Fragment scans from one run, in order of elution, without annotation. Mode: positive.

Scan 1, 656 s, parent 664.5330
664.5314 100
600.5325 34
408.2833 32
601.5327 16
344.2819 15
409.2857 9
661.5360 4
602.5434 3
345.2820 3
607.5013 3
410.2816 2
603.4573 2
422.2986 2
662.5011 2
661.4531 2
279.1006 2
358.2940 2
136.0479 2
394.2651 1
99.0153 1
346.2994 1
603.5306 1

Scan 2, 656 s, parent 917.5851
917.5847 100
639.2817 72
885.5577 48
579.2596 39
640.2861 33
886.5613 29
607.2537 27
580.2648 20
552.2707 20
565.2439 13
887.5652 10
503.2420 10
606.2465 9
608.2563 8
799.5574 8
553.2748 7
551.2659 7
641.2877 7
566.2424 7
521.2505 6
800.5593 5
581.2719 5

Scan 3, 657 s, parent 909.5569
631.2524 100
909.5559 85
632.2562 36
537.2240 30
555.2360 22
613.2416 18
581.2153 15
587.2642 15
538.2261 12
556.2386 8
633.2593 8
614.2443 5
588.2642 4
629.2267 4
582.2178 3
630.2366 3
511.2544 2
572.2355 2
557.2328 2
599.2269 2

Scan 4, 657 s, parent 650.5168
650.5159 100
586.5170 36
394.2684 27
587.5191 17
395.1762 14
330.2671 11
395.2721 7
331.2693 4
332.2821 3
588.5195 3
396.2677 3
348.2741 2
648.5269 2
137.0540 2
647.4335 2
647.5168 2
635.4953 1
333.2857 1
207.1582 1
84.9940 1
647.4724 1
648.4839 1

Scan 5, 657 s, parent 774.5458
772.5755 100
731.5016 98
774.5486 82
732.5059 59
163.9857 58
633.5225 42
120.9377 31
634.5310 26
463.2156 20
307.2877 18
104.0753 17
611.5435 15
184.0523 12
145.9712 12
733.5211 10
771.6229 10
176.9708 8
771.5667 7
427.2470 7
464.2246 6
445.2622 6
651.5356 5

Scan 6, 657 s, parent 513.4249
513.4241 100
123.0145 13
283.2584 13
256.2528 13
356.3784 10
510.5853 9
209.0614 6
511.2544 6
267.1052 5
137.0291 5
195.0776 5
294.1657 5
159.0956 4

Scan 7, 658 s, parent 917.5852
917.5840 100
639.2814 66
885.5576 41
579.2595 34
607.2542 28
886.5618 28
640.2851 27
580.2634 20
565.2444 13
552.2711 12
608.2589 10
799.5576 8
887.5638 8
503.2412 8
606.2477 8
521.2529 6
641.2900 6
800.5583 5
566.2476 4
858.5705 4
553.2746 4
581.2659 4

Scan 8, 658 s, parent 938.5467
601.2297 100
602.2315 52
603.2295 24
629.2248 19
660.2447 17
555.1867 13
879.5316 11
661.2457 11
628.2169 10
938.5457 9
880.5341 8
630.2259 7
556.1888 7
604.2319 6
662.2457 4
525.2109 4
881.5340 4
631.2257 4
574.2406 4
557.1898 4
543.2191 2

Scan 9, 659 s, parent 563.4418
563.4419 100
307.1909 38
95.0173 18
308.1939 8
309.2016 3
561.3812 3
197.1128 3
121.0737 2
163.0848 2
95.0533 2
561.4490 2
159.0922 2
305.2014 2
175.1262 2
560.5065 2
133.0737 2
267.1966 2
145.0755 1
215.1284 1
169.0771 1
161.1076 1
157.0776 1

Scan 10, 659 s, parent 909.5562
631.2535 100
909.5526 67
632.2560 44
629.2259 38
537.2217 29
555.2343 24
630.2254 23
613.2413 17
587.2620 15
633.2569 15
581.2109 14
614.2413 11
538.2283 10
591.2645 10
588.2632 8
601.2253 7
104.0778 6
557.2361 5
582.2230 5
511.2318 5
556.2300 4
626.2811 4

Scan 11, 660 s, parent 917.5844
917.5834 100
639.2813 84
579.2595 48
885.5575 40
640.2852 33
607.2535 31
886.5613 26
580.2639 25
565.2432 19
552.2721 17
608.2578 11
503.2395 10
799.5557 10
606.2464 10
521.2509 9
641.2881 8
887.5643 8
566.2450 7
553.2745 6
581.2680 6
800.5589 5
858.5677 4

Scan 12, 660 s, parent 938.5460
601.2295 100
602.2317 56
603.2322 28
629.2233 20
660.2426 19
661.2467 13
555.1859 12
630.2240 10
879.5356 8
628.2169 7
574.2419 7
880.5402 7
662.2418 6
938.5472 6
543.2205 6
663.2524 4
604.2313 4
665.2582 4
525.2150 4
631.2238 3
557.1806 3
556.1866 3

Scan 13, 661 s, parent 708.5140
551.3267 100
607.3900 97
495.2624 89
663.4541 81
608.3927 41
664.4578 39
552.3295 37
496.2652 26
439.1974 16
553.3294 9
665.4593 8
609.3966 8
497.2712 6
440.2013 4
708.5121 3
383.1324 2

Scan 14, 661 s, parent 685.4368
685.4366 100

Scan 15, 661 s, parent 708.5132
551.3265 100
607.3902 97
495.2619 81
663.4544 71
608.3936 40
552.3298 39
664.4580 33
496.2654 27
439.1977 14
665.4630 9
609.3958 7
553.3335 7
440.2019 5
497.2702 4
708.5176 2
383.1318 2

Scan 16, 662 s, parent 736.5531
736.5544 100
672.5546 29
480.3071 25
416.3061 17
673.5582 13
481.3101 8
417.3104 5
614.5462 4
674.5587 3
74.0610 2
630.5428 2
482.3070 2
418.3211 2
358.2980 2
615.5476 2
721.5278 1
631.5485 1
194.0571 1
374.2906 1

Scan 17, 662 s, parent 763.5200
101.0397 100
102.0967 15
458.3217 10
459.3279 10
394.3237 7
334.3016 6
395.3272 6
335.3033 6
440.3122 5
441.3172 4
416.3142 4
102.0431 4
108.0172 4
460.3227 3
352.3113 3
398.3058 3
760.5989 2
377.3134 2
353.3145 2
97.0427 2

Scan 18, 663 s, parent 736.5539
736.5542 100
672.5555 26
480.3084 23
416.3068 16
673.5604 11
481.3115 7
417.3121 4
614.5486 3
674.5647 3
418.3175 2
630.5433 2
482.3067 2
615.5529 1
358.2982 1
374.2953 1
631.5466 1
721.5331 1
194.0600 1
74.0610 1
483.3140 1

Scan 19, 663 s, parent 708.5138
551.3269 100
607.3901 89
495.2643 85
663.4570 70
608.3938 42
552.3293 38
496.2689 34
664.4548 33
439.1994 15
665.4620 12
553.3369 9
639.4992 9
438.3004 8
609.4006 7
637.4876 6
638.4873 6
644.5635 5
440.2051 5
497.2692 4
705.5561 4
374.2931 3
640.5029 3

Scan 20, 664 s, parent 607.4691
323.1870 100
607.4691 42
324.1901 23
325.1942 3
341.1978 2

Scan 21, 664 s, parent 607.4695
323.1869 100
607.4686 33
324.1904 22
341.1974 3
325.1942 3

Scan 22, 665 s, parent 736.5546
736.5550 100
480.3082 35
672.5546 24
416.3072 20
673.5579 13
481.3119 10
417.3087 4
482.3097 4
614.5525 4
418.3217 3
674.5696 3
630.5452 2
358.2977 2
615.5534 1
465.2813 1
194.0602 1
454.2919 1
631.5410 1

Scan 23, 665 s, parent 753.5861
753.5888 100
497.3430 23
361.2643 14
469.3096 8
498.3449 4
431.2484 4
392.2819 4
470.3083 3
362.2646 3
621.5392 3
622.5522 2
432.2538 2
203.1585 2
499.3499 2
751.5748 2
294.3003 2
307.2903 1
750.6093 1
104.0770 1
611.5430 1
365.2905 1
121.0749 1

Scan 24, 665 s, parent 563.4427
560.5176 100
563.4462 43
561.5241 25
307.1927 8
561.4480 5
363.2816 4
559.5107 3
308.1918 3
305.1941 3
561.3980 3
282.2654 2
310.3030 2
276.2585 2

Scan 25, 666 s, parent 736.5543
736.5549 100
480.3078 48
672.5538 24
416.3085 24
481.3108 13
673.5597 12
417.3094 7
482.3122 4
418.3213 3
614.5470 3
358.3007 3
674.5624 2
615.5478 1
374.2936 1
630.5446 1

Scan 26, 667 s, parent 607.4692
323.1862 100
607.4692 57
324.1887 23
605.4006 13
325.2094 10
605.5143 10
604.4912 8
353.2382 7
341.2020 6
354.2621 5
605.3096 5
74.0610 5
296.3140 4
353.3887 4
163.0478 4
563.4417 4
545.4919 4
133.0754 4
352.3827 4
265.0886 3
281.1161 3
342.2081 3

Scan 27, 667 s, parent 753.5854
753.5870 100
431.2481 50
361.2642 35
497.3436 17
432.2537 14
469.3101 11
392.2874 10
362.2684 8
307.2870 7
294.3026 7
203.1620 6
498.3434 5
119.0582 4
104.0770 4
751.5845 4
687.4982 4
95.0530 3
107.0560 3
470.3168 3
611.5450 3
393.2842 3
750.5897 3

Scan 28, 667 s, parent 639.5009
639.4987 100
383.2507 60
384.2552 17
297.1928 7
84.9942 5
637.4784 5
385.2512 4
517.4564 4
310.3003 3
295.1745 2
575.5015 2
111.0528 2
518.4656 2
576.5012 2
636.5366 2
151.1227 2
95.0521 2
327.3311 2
298.1974 2
559.4938 2
101.0389 1
177.1401 1

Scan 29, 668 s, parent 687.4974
431.2497 100
685.4380 38
432.2533 29
433.2567 5
687.4990 3

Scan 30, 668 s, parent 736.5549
736.5546 100
672.5547 34
480.3074 28
673.5596 13
481.3140 10
416.3068 9
674.5659 4
614.5478 3
417.3133 3
630.5376 2
482.3109 2
418.3215 2
481.3589 2
631.5490 2
482.3629 1
615.5498 1
734.5648 1
358.2980 1
236.1146 1
733.5383 1
326.2193 1
479.3466 1

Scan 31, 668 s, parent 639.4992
639.4995 100
383.2509 56
384.2526 12
297.1924 5
575.5020 5
517.4589 4
385.2519 3
84.9945 3
518.4631 2
295.1757 2
637.4798 2
319.2484 1
624.4822 1
177.1426 1
285.2654 1
144.0766 1
310.3009 1
321.2662 1
576.4996 1

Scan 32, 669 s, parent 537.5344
282.2658 100
299.2935 23
283.2690 19
281.2808 16
300.2961 5
537.5355 3

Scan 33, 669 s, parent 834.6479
834.6475 100

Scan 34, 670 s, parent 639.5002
639.4995 100
383.2509 55
384.2546 13
517.4572 6
297.1927 6
575.5015 4
295.1780 4
385.2498 3
84.9954 3
195.1547 2
576.4980 2
518.4595 2
310.3009 2
319.2488 2
177.1415 1
144.0757 1
637.4807 1
559.5060 1
298.1971 1

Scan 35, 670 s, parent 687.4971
685.4377 100
431.2497 75
432.2528 21
687.4929 14
685.5624 4
352.3121 3
684.5235 3
279.1090 3
283.1856 3
416.3146 2

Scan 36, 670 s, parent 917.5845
551.2628 100
639.2823 69
917.5845 68
552.2693 55
640.2853 23
553.2719 13
830.5710 12
831.5858 9
591.2562 8
579.2594 8
607.2511 8
638.2690 5
641.2780 5
885.5561 5
608.2634 4
886.5576 4
915.6873 4
915.5679 4
592.2680 3
606.2450 3
834.6432 2
609.2621 2

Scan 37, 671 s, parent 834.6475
834.6473 100

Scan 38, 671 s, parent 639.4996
639.4991 100
383.2507 57
384.2546 13
517.4545 5
575.5010 5
84.9952 3
297.1919 3
385.2483 3
319.2488 2
411.2810 1
576.5067 1
353.2029 1
518.4522 1
295.1765 1
177.1414 1

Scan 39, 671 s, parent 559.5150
559.5145 100
557.4466 5
556.5170 1
307.1980 1
556.4692 1
237.0921 1
557.5225 1
107.0541 1
105.0416 1
211.1352 1
302.2722 1
135.0513 1
303.2798 1

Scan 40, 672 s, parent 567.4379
565.4564 100
567.4396 45
311.1855 12
564.6080 11
311.2214 5
310.3001 5
507.4066 4
135.0901 4
564.4382 3
131.0571 3
159.0935 3
309.1991 3
284.2821 3
264.2532 3
310.2121 3
145.0751 3
565.6234 3
315.2163 3
123.0881 3
282.2630 3
279.2180 2
161.1077 2

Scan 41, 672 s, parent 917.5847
551.2629 100
552.2690 53
917.5868 50
639.2814 43
640.2887 21
830.5724 9
591.2559 8
579.2661 8
553.2672 7
607.2575 7
885.5616 6
638.2744 6
608.2535 4
641.2823 4
831.5804 3
580.2680 3
554.2719 3
832.5698 3
886.5587 3
834.6464 3
592.2683 2
914.6871 2

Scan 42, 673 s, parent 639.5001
639.4993 100
383.2512 73
384.2546 16
517.4573 6
575.5014 5
297.1929 4
385.2489 4
84.9951 3
518.4576 2
576.5005 2
637.4818 2

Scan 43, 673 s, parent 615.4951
615.4958 100
363.2780 45
364.2799 10
121.0027 7
361.2673 6
613.4778 3
139.0157 3
275.1790 1
612.5146 1
365.2840 1
359.2162 1
335.2500 1
357.2280 1

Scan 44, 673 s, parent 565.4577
565.4578 100
563.4442 21
309.2075 12
311.2195 12
563.3677 6
264.2563 5
563.3064 5
135.0923 5
279.2159 5
310.2127 4
312.2220 3
284.2770 3
307.2134 3
311.3100 3
311.1886 3
307.1850 3
267.2481 2
237.0975 2
109.0763 2
121.0354 2
251.1152 2
281.1705 2

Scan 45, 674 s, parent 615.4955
615.4958 100
363.2782 52
364.2803 14
121.0040 12
361.2683 11
613.4828 6
359.2194 3
139.0136 2
357.2290 2
365.2732 1
122.0038 1

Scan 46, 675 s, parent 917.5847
551.2642 100
917.5867 60
552.2688 54
639.2817 53
640.2885 20
553.2709 13
830.5770 9
622.2759 7
621.2714 6
831.5753 6
641.2878 5
607.2491 5
638.2728 5
579.2607 5
885.5563 4
591.2583 3
886.5684 3
606.2477 2
580.2646 2
578.2902 2

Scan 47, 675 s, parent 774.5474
772.5749 100
731.5024 58
163.9847 38
633.5212 30
732.5059 30
104.0762 22
120.9369 18
145.9731 14
634.5214 14
771.6276 12
463.2170 11
307.2849 9
733.5079 9
611.5478 7
709.5543 6
184.0500 6
121.0726 6
132.0749 5
105.0407 4
771.5677 4
612.5468 4
639.4951 4

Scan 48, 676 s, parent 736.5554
736.5541 100
480.3078 48
672.5544 25
416.3072 22
481.3099 13
673.5608 12
417.3114 7
630.5422 4
482.3120 3
358.2964 3
418.3172 3
674.5643 3
458.2012 3
614.5475 2
374.2944 2
615.5469 1
483.3059 1

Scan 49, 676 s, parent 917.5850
551.2639 100
917.5847 59
639.2820 55
552.2692 53
640.2854 22
553.2742 13
830.5751 12
621.2724 9
607.2573 7
831.5735 6
885.5589 6
641.2820 5
579.2602 5
638.2696 4
643.2266 4
886.5668 3
622.2686 3
899.5701 3
606.2504 3
625.2266 2
608.2533 2
832.5861 2

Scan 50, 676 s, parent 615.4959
615.4933 100
363.2761 32
613.4792 20
361.2672 18
121.0026 17
364.2856 13
612.5098 7
613.3315 6
485.4272 6
557.4911 5
359.2195 5
357.2305 5
365.2856 5
358.2395 5
371.2494 4
484.4244 4
377.2344 4
209.0603 4
99.0129 4
253.1194 3
175.1262 3
139.0200 3

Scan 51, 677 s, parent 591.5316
591.5311 100
335.2814 27
588.5398 18
589.4814 15
335.1850 7
589.4274 6
333.2332 6
335.2441 5
589.3657 4
336.2881 4
310.3025 2
196.0757 2
331.2671 2
263.1084 2
473.4447 2
309.3163 2
327.3223 2

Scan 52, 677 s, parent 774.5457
772.5773 100
774.5513 65
731.5028 62
732.5040 42
163.9848 37
633.5236 24
104.0769 18
463.2151 17
120.9372 16
634.5285 15
771.6180 11
307.2859 9
132.0746 9
184.0527 8
611.5389 8
709.5599 7
733.5036 7
145.9726 6
464.2206 6
635.5338 5
308.2904 5
147.0935 5

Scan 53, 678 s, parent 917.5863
551.2653 100
552.2672 57
639.2806 54
917.5844 51
643.2305 34
640.2832 24
625.2213 18
621.2745 11
553.2776 10
830.5762 10
644.2408 10
622.2773 7
607.2570 6
638.2757 6
579.2636 6
626.2284 6
591.2620 5
642.2249 5
886.5593 4
899.5701 4
885.5601 4
831.5844 4

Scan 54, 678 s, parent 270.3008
270.3009 100
186.2009 24
226.2351 12
187.2010 3
102.0958 2
227.2395 2
171.0947 2
268.2525 2
209.2533 2
254.2269 2
100.0798 1
142.1356 1

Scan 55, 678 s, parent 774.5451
772.5767 100
731.5017 61
163.9849 57
732.5066 31
633.5226 30
104.0762 19
463.2217 17
120.9365 16
307.2869 13
132.0755 11
771.6305 10
634.5242 10
145.9721 9
184.0528 9
178.0851 7
611.5347 7
176.9709 6
733.5131 5
652.5324 5
428.2543 5
355.0597 4
565.4551 4

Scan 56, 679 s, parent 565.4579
565.4559 100
563.4418 54
307.1910 17
309.2066 11
264.2518 5
135.0896 5
133.0737 4
95.0176 4
147.0929 4
310.2115 4
105.0393 4
308.1941 3
145.0771 3
159.0921 3
119.0563 3
199.1315 3
121.0746 3
107.0553 2
109.0709 2
163.0883 2
157.0758 2
173.1123 2

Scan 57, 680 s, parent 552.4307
550.6283 100
205.1392 57
472.3624 45
459.3560 29
336.2343 27
171.0941 24
119.0573 20
105.0387 20
473.3694 20
157.0768 18
349.2397 17
121.0724 15
380.2980 15
135.0529 14
133.0746 14
147.0923 14
321.2091 13
271.1901 12
177.1418 12
187.1272 12
143.0597 11
460.3617 11

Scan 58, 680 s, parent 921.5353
643.2325 100
625.2211 66
644.2368 38
645.2311 38
921.5359 32
626.2238 27
627.2198 23
919.6896 23
642.2263 14
551.2628 14
552.2677 12
646.2319 11
640.2841 9
628.2224 9
583.2062 8
918.5919 8
639.2811 7
621.2704 6
919.5883 6
903.5261 6
917.5823 5
584.2118 5

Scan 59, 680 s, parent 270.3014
270.3012 100
186.2001 33
226.2348 12
227.2379 3
114.1012 3
199.1261 2
230.1242 2
184.1859 2
102.0939 2
145.0747 2
142.1349 2
231.1140 2
171.0936 2
162.1097 1

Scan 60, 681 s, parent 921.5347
625.2213 100
643.2311 59
626.2239 43
627.2192 37
644.2357 32
645.2311 23
921.5361 19
628.2238 12
642.2232 12
903.5220 11
646.2322 9
583.2113 8
904.5245 7
593.1937 6
919.6962 6
905.5225 5
639.2792 4
552.2670 4
551.2625 4
918.5859 4
621.2677 4
906.5241 4

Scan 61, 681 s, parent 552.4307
550.6254 100
472.3652 33
205.1389 29
336.2356 24
459.3545 13
380.2986 11
473.3677 11
157.0774 11
185.1088 11
296.3191 10
191.1221 10
145.0753 9
552.4323 9
147.0907 9
388.3064 9
119.0558 8
135.0531 8
173.1099 8
349.2443 8
175.1265 8
206.1438 8
189.1415 8

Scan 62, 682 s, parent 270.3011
270.3005 100
186.2006 24
226.2350 15
184.1849 2
210.1007 2
227.2352 2
226.2007 2
268.2386 2
83.0538 2
190.1004 2
172.1458 2

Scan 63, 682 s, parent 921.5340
625.2207 100
626.2243 44
643.2317 41
627.2205 40
644.2336 19
645.2298 16
628.2213 12
903.5235 11
921.5357 10
642.2242 9
593.1929 8
904.5271 8
583.2074 6
905.5237 4
646.2311 4
595.1934 3
565.1987 3
594.1955 3
906.5282 3
622.2720 3
621.2700 2
591.2624 2

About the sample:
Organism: Lobophytum sp.
Acquired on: maXis
Material: soft coral extract
Study: Soft Coral Lobophytum in Sabang Island 2020
Accession: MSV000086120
